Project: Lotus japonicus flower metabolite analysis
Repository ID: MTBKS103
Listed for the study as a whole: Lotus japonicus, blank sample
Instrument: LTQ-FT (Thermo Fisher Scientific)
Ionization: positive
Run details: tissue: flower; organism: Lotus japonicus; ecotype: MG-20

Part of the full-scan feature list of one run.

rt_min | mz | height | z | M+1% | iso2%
8.61 | 271.189 | 9.6e3 | - | - | -
8.63 | 254.123 | 1.9e3 | - | - | -
8.71 | 253.221 | 1.6e3 | - | - | -
8.73 | 254.123 | 2.1e3 | - | - | -
8.77 | 229.143 | 2.0e3 | - | - | -
8.85 | 201.123 | 9.7e3 | - | - | -
8.88 | 250.210 | 1.5e4 | - | - | -
8.88 | 219.134 | 1.9e3 | - | - | -
8.91 | 330.073 | 1.0e4 | - | - | -
8.92 | 346.045 | 6.6e3 | - | - | -
8.94 | 615.176 | 6.4e3 | - | - | -
9.00 | 294.259 | 2.6e3 | - | - | -
9.00 | 280.248 | 1.9e3 | - | - | -
9.05 | 271.188 | 1.4e4 | - | - | -
9.05 | 324.207 | 1.9e3 | - | - | -
9.08 | 310.087 | 1.1e4 | - | - | -
9.11 | 201.123 | 1.0e4 | - | - | -
9.17 | 401.239 | 1.7e3 | - | - | -
9.19 | 294.259 | 2.6e3 | - | - | -
9.20 | 324.209 | 5.6e3 | - | - | -
9.25 | 271.189 | 9.4e3 | - | - | -
9.29 | 324.208 | 8.0e3 | - | - | -
9.29 | 280.248 | 2.0e3 | - | - | -
9.30 | 346.047 | 2.2e3 | - | - | -
9.30 | 229.143 | 1.4e3 | - | - | -
9.34 | 308.086 | 2.0e3 | - | - | -
9.35 | 253.220 | 1.5e3 | - | - | -
9.39 | 392.288 | 2.2e3 | - | - | -
9.39 | 266.228 | 1.2e3 | - | - | -
9.42 | 271.188 | 9.6e3 | - | - | -
9.44 | 436.342 | 3.9e3 | - | - | -
9.44 | 322.295 | 3.5e3 | - | - | -
9.47 | 253.220 | 1.4e3 | - | - | -
9.49 | 256.139 | 1.5e3 | - | - | -
9.53 | 229.143 | 1.2e4 | - | - | -
9.53 | 624.235 | 7.2e3 | - | - | -
9.55 | 607.209 | 1.4e3 | - | - | -
9.56 | 249.202 | 1.3e3 | - | - | -
9.58 | 324.207 | 8.4e3 | - | - | -
9.58 | 625.239 | 1.9e3 | - | - | -
9.69 | 205.118 | 1.1e4 | - | - | -
9.69 | 238.092 | 7.1e3 | - | - | -
9.72 | 286.150 | 8.8e3 | - | - | -
9.72 | 228.134 | 7.8e3 | - | - | -
9.73 | 231.134 | 1.2e4 | - | - | -
9.73 | 202.127 | 7.1e3 | - | - | -
9.74 | 371.114 | 1.2e4 | - | - | -
9.79 | 922.262 | 1.1e4 | - | - | -
9.80 | 330.073 | 8.0e3 | - | - | -
9.93 | 483.111 | 6.5e3 | - | - | -
9.95 | 482.108 | 1.6e4 | - | - | -
9.97 | 243.243 | 1.5e3 | - | - | -
9.98 | 201.123 | 1.3e3 | - | - | -
10.04 | 294.259 | 2.7e3 | - | - | -
10.05 | 360.150 | 1.6e3 | - | - | -
10.07 | 332.562 | 6.9e3 | - | - | -
10.07 | 249.202 | 8.9e2 | - | - | -
10.09 | 229.144 | 9.8e3 | - | - | -
10.09 | 436.342 | 4.0e3 | - | - | -
10.10 | 271.188 | 1.3e4 | - | - | -
10.16 | 287.160 | 3.9e3 | - | - | -
10.18 | 381.133 | 4.5e3 | - | - | -
10.18 | 312.129 | 1.5e3 | - | - | -
10.19 | 261.096 | 6.4e3 | - | - | -
10.19 | 322.295 | 3.7e3 | - | - | -
10.19 | 249.202 | 1.9e3 | - | - | -
10.19 | 307.083 | 1.7e3 | - | - | -
10.21 | 360.149 | 2.8e3 | - | - | -
10.21 | 280.248 | 1.9e3 | - | - | -
10.24 | 613.158 | 3.5e3 | - | - | -
10.33 | 271.187 | 6.4e3 | - | - | -
10.33 | 332.134 | 2.9e3 | - | - | -
10.33 | 448.166 | 2.8e3 | - | - | -
10.33 | 262.103 | 2.7e3 | - | - | -
10.37 | 229.144 | 1.1e4 | - | - | -
10.41 | 428.176 | 1.1e4 | - | - | -
10.41 | 250.209 | 4.3e3 | - | - | -
10.43 | 385.061 | 8.4e3 | - | - | -
10.43 | 234.061 | 6.6e3 | - | - | -
10.43 | 808.069 | 5.6e3 | - | - | -
10.43 | 224.186 | 5.4e3 | - | - | -
10.44 | 404.035 | 9.4e3 | 2 | 27 | -
10.44 | 403.091 | 5.7e3 | - | - | -
10.44 | 408.047 | 4.7e3 | - | - | -
10.45 | 631.009 | 8.1e3 | - | - | -
10.45 | 596.063 | 6.3e3 | - | - | -
10.47 | 500.049 | 1.0e4 | - | - | -
10.47 | 308.021 | 5.4e3 | - | - | -
10.48 | 500.548 | 1.1e4 | - | - | -
10.48 | 823.038 | 3.4e3 | - | - | -
10.48 | 437.973 | 3.0e3 | - | - | -
10.49 | 238.092 | 1.0e4 | - | - | -
10.50 | 402.079 | 2.9e3 | - | - | -
10.51 | 616.040 | 2.8e3 | - | - | -
10.52 | 230.990 | 1.5e4 | - | - | -
10.54 | 294.259 | 2.1e3 | - | - | -
10.57 | 358.135 | 7.2e3 | - | - | -
10.60 | 423.020 | 8.7e3 | - | - | -
10.60 | 205.082 | 5.1e3 | - | - | -
10.60 | 312.129 | 2.7e3 | - | - | -
10.61 | 256.139 | 1.5e4 | - | - | -
10.61 | 453.122 | 2.8e3 | - | - | -
10.64 | 448.167 | 3.7e3 | - | - | -
10.66 | 436.343 | 2.9e3 | - | - | -
10.66 | 284.134 | 1.7e3 | - | - | -
10.70 | 409.020 | 9.4e3 | - | - | -
10.70 | 438.981 | 9.9e3 | - | - | -
10.70 | 823.037 | 3.2e3 | - | - | -
10.71 | 423.017 | 6.0e3 | - | - | -
10.74 | 381.133 | 1.8e4 | - | - | -
10.74 | 404.035 | 7.8e3 | - | - | -
10.74 | 256.043 | 2.5e3 | - | - | -
10.75 | 500.049 | 9.4e3 | - | - | -
10.75 | 403.091 | 9.2e3 | - | - | -
10.75 | 437.973 | 2.7e3 | - | - | -
10.77 | 615.036 | 1.8e4 | 1 | 25 | -
10.77 | 596.063 | 4.6e3 | - | - | -
10.80 | 786.144 | 5.1e3 | - | - | -
10.81 | 807.033 | 2.3e3 | - | - | -
10.82 | 358.134 | 2.8e3 | - | - | -
10.83 | 829.047 | 1.7e3 | - | - | -
10.85 | 238.092 | 7.8e3 | - | - | -
10.85 | 307.083 | 7.3e3 | - | - | -
10.94 | 210.061 | 1.6e4 | - | - | -
10.94 | 355.171 | 5.1e3 | - | - | -
10.95 | 284.134 | 4.2e3 | - | - | -
11.00 | 332.097 | 5.4e3 | - | - | -
11.03 | 246.169 | 5.5e3 | - | - | -
11.04 | 205.082 | 3.6e3 | - | - | -
11.04 | 294.259 | 2.2e3 | - | - | -
11.04 | 253.220 | 1.6e3 | - | - | -
11.07 | 229.145 | 1.4e4 | - | - | -
11.11 | 280.248 | 1.6e3 | - | - | -
11.12 | 250.210 | 1.2e4 | - | - | -
11.12 | 243.243 | 1.1e3 | - | - | -
11.12 | 266.228 | 9.8e2 | - | - | -
11.15 | 1221.973 | 2.3e3 | - | - | -
11.18 | 294.259 | 2.1e3 | - | - | -
11.19 | 322.295 | 3.5e3 | - | - | -
11.19 | 307.585 | 8.2e2 | - | - | -
11.23 | 324.205 | 6.9e3 | - | - | -
11.25 | 358.135 | 6.8e3 | - | - | -
11.26 | 360.151 | 2.3e3 | - | - | -
11.30 | 271.300 | 9.4e2 | - | - | -
11.34 | 266.228 | 1.3e3 | - | - | -
11.40 | 450.159 | 6.5e3 | - | - | -
11.42 | 229.142 | 1.4e4 | - | - | -
11.42 | 271.187 | 1.1e4 | - | - | -
11.43 | 613.160 | 6.5e3 | - | - | -
11.51 | 332.095 | 4.4e3 | - | - | -
11.51 | 243.243 | 1.8e3 | - | - | -
11.53 | 327.140 | 8.3e3 | - | - | -
11.55 | 332.134 | 7.5e3 | - | - | -
11.55 | 224.186 | 5.3e3 | - | - | -
11.55 | 355.171 | 3.2e3 | - | - | -
11.55 | 348.069 | 2.0e3 | - | - | -
11.58 | 392.288 | 2.3e3 | - | - | -
11.60 | 253.220 | 1.7e3 | - | - | -
11.60 | 249.202 | 1.0e3 | - | - | -
11.65 | 307.083 | 6.2e3 | - | - | -
11.70 | 229.142 | 1.4e4 | - | - | -
11.71 | 280.248 | 1.8e3 | - | - | -
11.71 | 243.243 | 1.6e3 | - | - | -
11.72 | 328.124 | 6.2e3 | - | - | -
11.72 | 360.150 | 1.5e3 | - | - | -
11.76 | 229.143 | 1.4e4 | - | - | -
11.76 | 286.090 | 1.8e3 | - | - | -
11.76 | 428.176 | 9.3e2 | - | - | -
11.78 | 436.343 | 4.9e3 | - | - | -
11.78 | 307.083 | 1.5e3 | - | - | -
11.83 | 437.346 | 1.6e3 | - | - | -
11.86 | 324.207 | 1.6e4 | - | - | -
11.88 | 229.145 | 1.8e4 | - | - | -
11.90 | 284.134 | 6.0e3 | - | - | -
11.91 | 392.288 | 2.3e3 | - | - | -
11.93 | 344.089 | 5.4e3 | - | - | -
11.96 | 360.052 | 7.4e3 | - | - | -
11.99 | 250.208 | 1.2e4 | - | - | -
11.99 | 281.134 | 1.2e4 | - | - | -
12.01 | 307.083 | 8.5e3 | - | - | -
12.02 | 282.138 | 1.6e3 | - | - | -
12.05 | 428.188 | 2.4e3 | - | - | -
12.11 | 324.103 | 8.2e3 | - | - | -
12.13 | 207.159 | 6.3e3 | - | - | -
12.14 | 491.143 | 4.8e3 | - | - | -
12.15 | 964.309 | 5.9e3 | - | - | -
12.15 | 279.119 | 2.5e3 | - | - | -
12.17 | 507.108 | 6.6e3 | - | - | -
12.17 | 643.186 | 4.7e3 | - | - | -
12.20 | 654.162 | 4.2e3 | - | - | -
12.22 | 318.099 | 9.9e3 | - | - | -
12.22 | 342.141 | 3.8e3 | - | - | -
12.22 | 523.080 | 3.1e3 | - | - | -
12.27 | 312.140 | 1.3e4 | - | - | -
12.28 | 333.070 | 1.2e4 | - | - | -
12.28 | 426.209 | 8.0e3 | - | - | -
12.28 | 496.087 | 5.6e3 | - | - | -
12.29 | 250.209 | 1.2e4 | - | - | -
12.32 | 497.127 | 8.2e3 | - | - | -
12.32 | 380.301 | 1.2e4 | - | - | -
12.32 | 349.033 | 7.2e3 | - | - | -
12.32 | 338.254 | 3.8e3 | - | - | -
12.32 | 466.126 | 3.7e3 | - | - | -
12.35 | 252.218 | 9.5e3 | - | - | -
12.38 | 481.099 | 7.3e3 | - | - | -
12.41 | 482.083 | 6.7e3 | - | - | -
12.41 | 295.268 | 4.1e3 | - | - | -
12.41 | 280.139 | 2.0e3 | - | - | -
12.41 | 482.109 | 1.6e3 | - | - | -
12.43 | 398.203 | 3.4e3 | - | - | -
12.44 | 324.207 | 1.9e3 | - | - | -
12.46 | 402.161 | 2.7e3 | - | - | -
12.48 | 631.104 | 4.8e3 | - | - | -
12.53 | 505.048 | 2.1e3 | - | - | -
12.54 | 289.090 | 6.7e3 | - | - | -
12.55 | 469.078 | 2.2e3 | - | - | -
12.60 | 316.055 | 8.6e3 | - | - | -
12.61 | 250.209 | 1.0e4 | - | - | -
12.61 | 314.108 | 6.6e3 | - | - | -
12.61 | 293.135 | 3.3e3 | - | - | -
12.61 | 392.288 | 2.5e3 | - | - | -
12.63 | 312.165 | 3.0e3 | - | - | -
12.64 | 782.259 | 7.4e3 | 1 | 36 | -
12.64 | 341.046 | 1.8e3 | - | - | -
12.66 | 499.038 | 3.4e3 | - | - | -
12.66 | 245.077 | 1.2e4 | - | - | -
12.66 | 286.103 | 4.2e3 | - | - | -
12.66 | 349.111 | 3.7e3 | - | - | -
12.67 | 321.040 | 6.3e3 | - | - | -
12.68 | 362.148 | 1.6e4 | 1 | 12 | -
12.68 | 410.141 | 1.5e4 | - | - | -
12.68 | 319.064 | 3.6e3 | - | - | -
12.68 | 727.137 | 2.6e3 | - | - | -
12.69 | 304.151 | 9.4e3 | - | - | -
12.69 | 297.082 | 2.5e3 | - | - | -
12.69 | 579.099 | 2.1e3 | - | - | -
12.69 | 345.122 | 1.8e3 | - | - | -
12.71 | 390.074 | 3.3e3 | - | - | -
12.73 | 335.028 | 8.7e3 | - | - | -
12.73 | 392.028 | 6.3e3 | - | - | -
12.74 | 314.145 | 1.1e4 | - | - | -
12.76 | 351.001 | 8.9e3 | - | - | -
12.76 | 367.103 | 6.4e3 | - | - | -
12.81 | 414.235 | 1.7e4 | 1 | 17 | -
12.83 | 215.139 | 3.3e3 | - | - | -
12.85 | 263.087 | 2.3e3 | - | - | -
12.85 | 392.288 | 2.1e3 | - | - | -
12.86 | 242.039 | 1.7e4 | - | - | -
12.88 | 436.343 | 4.9e3 | - | - | -
12.90 | 324.207 | 5.2e3 | - | - | -
12.90 | 385.129 | 9.9e3 | - | - | -
12.94 | 388.226 | 7.6e3 | - | - | -
12.94 | 423.045 | 3.7e3 | - | - | -
12.96 | 393.035 | 3.0e3 | - | - | -
12.96 | 646.256 | 2.3e3 | - | - | -
12.97 | 387.224 | 1.6e4 | - | - | -
12.97 | 380.301 | 1.0e4 | 1 | 22 | -
12.97 | 263.197 | 2.6e3 | - | - | -
12.99 | 279.155 | 2.7e3 | - | - | -
12.99 | 316.034 | 2.3e3 | - | - | -
13.01 | 338.254 | 3.9e3 | - | - | -
13.06 | 231.134 | 1.4e3 | - | - | -
13.11 | 271.190 | 1.2e4 | - | - | -
13.12 | 532.188 | 6.0e3 | - | - | -
13.12 | 537.143 | 1.8e3 | - | - | -
13.15 | 224.186 | 6.7e3 | - | - | -
13.15 | 280.248 | 1.9e3 | - | - | -
13.15 | 243.243 | 1.4e3 | - | - | -
13.19 | 533.191 | 9.5e2 | - | - | -
13.20 | 324.209 | 6.3e3 | - | - | -
13.22 | 704.226 | 6.0e3 | 1 | 28 | -
13.22 | 782.259 | 1.9e3 | - | - | -
13.27 | 709.181 | 1.1e3 | - | - | -
13.30 | 649.159 | 5.1e3 | - | - | -
13.31 | 315.089 | 2.0e3 | - | - | -
13.40 | 269.144 | 6.8e3 | - | - | -
13.41 | 362.087 | 7.3e3 | - | - | -
13.42 | 296.171 | 5.2e3 | - | - | -
13.42 | 534.203 | 2.2e3 | - | - | -
13.42 | 266.228 | 1.4e3 | - | - | -
13.45 | 628.181 | 1.3e4 | - | - | -
13.45 | 432.187 | 1.0e4 | - | - | -
13.47 | 250.209 | 1.2e4 | - | - | -
13.47 | 525.216 | 4.6e3 | - | - | -
13.48 | 273.096 | 1.5e4 | - | - | -
13.48 | 275.110 | 9.7e3 | - | - | -
13.48 | 440.152 | 9.7e3 | - | - | -
13.48 | 363.155 | 2.0e3 | - | - | -
13.50 | 324.207 | 6.2e3 | - | - | -
13.50 | 828.279 | 1.3e4 | 1 | 38 | -
13.50 | 527.232 | 6.7e3 | - | - | -
13.50 | 298.186 | 5.2e3 | - | - | -
13.50 | 314.593 | 4.8e3 | - | - | -
13.50 | 505.249 | 3.8e3 | - | - | -
13.50 | 649.158 | 2.7e3 | - | - | -
13.52 | 294.259 | 2.6e3 | - | - | -
13.55 | 664.210 | 2.8e3 | - | - | -
13.59 | 253.129 | 7.4e3 | - | - | -
13.59 | 420.110 | 3.9e3 | - | - | -
13.59 | 704.226 | 3.4e3 | - | - | -
13.63 | 392.288 | 2.2e3 | - | - | -
13.65 | 363.060 | 2.7e3 | - | - | -
13.66 | 271.189 | 7.4e3 | - | - | -
13.66 | 263.124 | 7.4e3 | - | - | -
13.68 | 669.186 | 5.3e3 | 1 | 60 | -
13.68 | 398.130 | 3.7e3 | - | - | -
13.70 | 229.145 | 9.7e3 | - | - | -
13.70 | 415.156 | 3.8e3 | - | - | -
13.70 | 322.295 | 2.7e3 | - | - | -
13.70 | 1122.001 | 1.2e3 | - | - | -
13.75 | 266.229 | 1.3e3 | - | - | -
13.81 | 392.288 | 2.1e3 | - | - | -
13.83 | 314.145 | 1.8e3 | - | - | -
13.85 | 324.209 | 9.8e3 | - | - | -
13.85 | 782.258 | 6.6e3 | 1 | 35 | -
13.89 | 388.197 | 9.6e3 | - | - | -
13.89 | 528.369 | 2.2e3 | - | - | -
13.90 | 386.290 | 3.7e3 | - | - | -
13.90 | 253.220 | 1.6e3 | - | - | -
13.92 | 372.150 | 5.1e3 | - | - | -
13.92 | 402.161 | 4.5e3 | - | - | -
13.92 | 389.200 | 1.8e3 | - | - | -
13.94 | 786.306 | 2.3e3 | - | - | -
13.96 | 341.171 | 1.5e3 | - | - | -
13.97 | 523.200 | 1.4e3 | - | - | -
13.99 | 649.220 | 1.4e4 | 1 | 29 | -
14.01 | 324.207 | 2.1e3 | - | - | -
14.04 | 296.170 | 2.9e3 | - | - | -
14.05 | 273.094 | 1.2e4 | - | - | -
14.10 | 518.210 | 8.3e3 | - | - | -
14.14 | 666.223 | 3.1e3 | - | - | -
14.14 | 668.251 | 2.2e3 | - | - | -
14.20 | 496.124 | 1.7e3 | - | - | -
14.24 | 665.234 | 1.9e3 | - | - | -
14.26 | 798.289 | 3.2e3 | - | - | -
14.29 | 273.095 | 1.5e4 | - | - | -
14.31 | 250.210 | 1.1e4 | - | - | -
14.32 | 268.139 | 1.6e4 | - | - | -
14.34 | 523.200 | 4.7e3 | - | - | -
14.34 | 322.295 | 3.1e3 | - | - | -
14.36 | 253.220 | 1.4e3 | - | - | -
14.38 | 280.248 | 2.1e3 | - | - | -
14.41 | 669.186 | 2.1e3 | - | - | -
14.42 | 337.081 | 8.9e3 | - | - | -
14.45 | 392.288 | 2.6e3 | - | - | -
14.45 | 269.143 | 1.8e3 | - | - | -
14.47 | 275.110 | 1.5e4 | - | - | -
14.47 | 525.216 | 8.6e3 | - | - | -
14.47 | 372.150 | 5.1e3 | - | - | -
14.47 | 253.128 | 4.8e3 | - | - | -
14.48 | 296.171 | 8.1e3 | - | - | -
14.48 | 527.232 | 1.5e4 | - | - | -
14.48 | 505.250 | 1.4e4 | - | - | -
14.48 | 298.186 | 8.3e3 | - | - | -
14.48 | 522.276 | 4.9e3 | - | - | -
14.48 | 589.202 | 3.4e3 | - | - | -
14.55 | 324.207 | 1.5e3 | - | - | -
14.58 | 523.200 | 2.8e3 | - | - | -
14.58 | 348.129 | 2.2e3 | - | - | -
14.59 | 665.234 | 2.6e3 | - | - | -
14.63 | 273.095 | 1.2e4 | - | - | -
14.64 | 253.220 | 1.5e3 | - | - | -
14.64 | 280.248 | 1.3e3 | - | - | -
14.66 | 322.295 | 2.4e3 | - | - | -
14.67 | 271.186 | 1.2e4 | - | - | -
14.69 | 324.207 | 1.8e3 | - | - | -
14.74 | 282.155 | 6.0e3 | - | - | -
14.75 | 383.144 | 1.6e4 | - | - | -
14.75 | 340.072 | 3.3e3 | - | - | -
14.77 | 322.097 | 8.8e3 | - | - | -
14.77 | 446.152 | 6.5e3 | - | - | -
14.81 | 679.138 | 2.5e3 | - | - | -
14.82 | 598.216 | 8.8e3 | - | - | -
14.82 | 644.200 | 4.0e3 | - | - | -
14.85 | 478.631 | 3.8e3 | - | - | -
14.87 | 269.088 | 1.1e4 | - | - | -
14.87 | 577.223 | 8.2e3 | - | - | -
14.87 | 362.076 | 5.0e3 | - | - | -
14.87 | 294.259 | 2.8e3 | - | - | -
14.87 | 545.256 | 2.7e3 | - | - | -
14.88 | 572.267 | 1.4e4 | 1 | 24 | -
14.88 | 639.194 | 3.3e3 | - | - | -
14.90 | 669.189 | 1.3e4 | - | - | -
14.90 | 664.208 | 2.7e3 | - | - | -
14.94 | 250.209 | 1.1e4 | - | - | -
14.94 | 324.206 | 7.2e3 | - | - | -
14.94 | 280.248 | 2.3e3 | - | - | -
14.96 | 277.103 | 2.4e3 | - | - | -
14.98 | 567.192 | 3.2e3 | - | - | -
14.98 | 306.081 | 2.0e3 | - | - | -
14.98 | 266.228 | 1.3e3 | - | - | -
14.99 | 392.288 | 2.4e3 | - | - | -
15.01 | 282.155 | 4.4e3 | - | - | -
15.01 | 294.259 | 2.2e3 | - | - | -
15.03 | 296.170 | 8.7e3 | - | - | -
15.03 | 298.150 | 4.6e3 | - | - | -
15.03 | 442.192 | 3.1e3 | - | - | -
15.05 | 277.092 | 5.1e3 | - | - | -
15.06 | 299.073 | 1.2e4 | - | - | -
15.06 | 322.295 | 2.7e3 | - | - | -
